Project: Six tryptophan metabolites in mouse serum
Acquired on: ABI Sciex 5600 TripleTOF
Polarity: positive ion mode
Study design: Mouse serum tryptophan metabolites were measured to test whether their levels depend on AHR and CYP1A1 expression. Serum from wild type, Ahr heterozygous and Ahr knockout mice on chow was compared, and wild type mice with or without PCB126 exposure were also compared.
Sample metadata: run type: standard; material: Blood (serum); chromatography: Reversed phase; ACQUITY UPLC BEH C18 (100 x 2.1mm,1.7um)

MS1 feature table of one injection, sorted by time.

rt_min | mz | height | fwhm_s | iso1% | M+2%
4.45 | 436.337 | 1.4e2 | 41 | 23 | -
4.45 | 385.314 | 1.2e2 | 13 | - | -
4.45 | 239.086 | 1.1e2 | 36 | - | -
4.45 | 205.085 | 7.0e1 | 23 | - | -
4.45 | 234.097 | 6.4e1 | 21 | - | -
4.45 | 123.965 | 5.7e1 | 135 | - | -
4.49 | 114.091 | 3.9e2 | 10 | - | -
4.49 | 136.073 | 1.5e2 | 18 | - | -
4.49 | 126.961 | 1.2e2 | 67 | - | -
4.49 | 436.343 | 1.2e2 | 39 | 28 | -
4.49 | 310.113 | 1.1e2 | 47 | - | -
4.49 | 181.926 | 1.0e2 | 10 | - | -
4.49 | 275.162 | 9.2e1 | 73 | - | -
4.49 | 245.099 | 8.6e1 | 21 | - | -
4.49 | 125.964 | 6.7e1 | 41 | - | -
4.49 | 265.861 | 6.2e1 | 21 | - | -
4.49 | 343.837 | 6.0e1 | 18 | - | -
4.49 | 372.099 | 5.4e1 | 49 | - | -
4.53 | 185.114 | 3.1e2 | 16 | - | -
4.53 | 124.086 | 6.7e1 | 47 | - | -
4.53 | 225.912 | 4.4e1 | 18 | - | -
4.53 | 223.906 | 3.0e1 | 18 | - | -
4.58 | 348.888 | 8.9e1 | 26 | - | -
4.58 | 241.886 | 6.1e1 | 13 | - | -
4.58 | 307.863 | 3.7e1 | 21 | - | -
4.62 | 274.092 | 6.1e1 | 44 | - | -
4.62 | 116.971 | 5.2e1 | 28 | - | -
4.62 | 145.133 | 4.4e1 | 10 | - | -
4.62 | 253.909 | 4.1e1 | 18 | - | -
4.62 | 229.139 | 3.9e1 | 21 | - | -
4.62 | 75.044 | 2.4e1 | 26 | - | -
4.66 | 167.107 | 5.0e1 | 47 | - | -
4.66 | 135.925 | 4.4e1 | 31 | - | -
4.66 | 116.106 | 4.1e1 | 41 | - | -
4.66 | 276.122 | 3.9e1 | 31 | - | -
4.66 | 125.059 | 3.5e1 | 31 | - | -
4.71 | 185.081 | 9.9e1 | 23 | - | -
4.71 | 314.145 | 2.8e1 | 13 | - | -
4.71 | 91.054 | 2.7e1 | 36 | - | -
4.75 | 319.136 | 1.6e2 | 18 | - | -
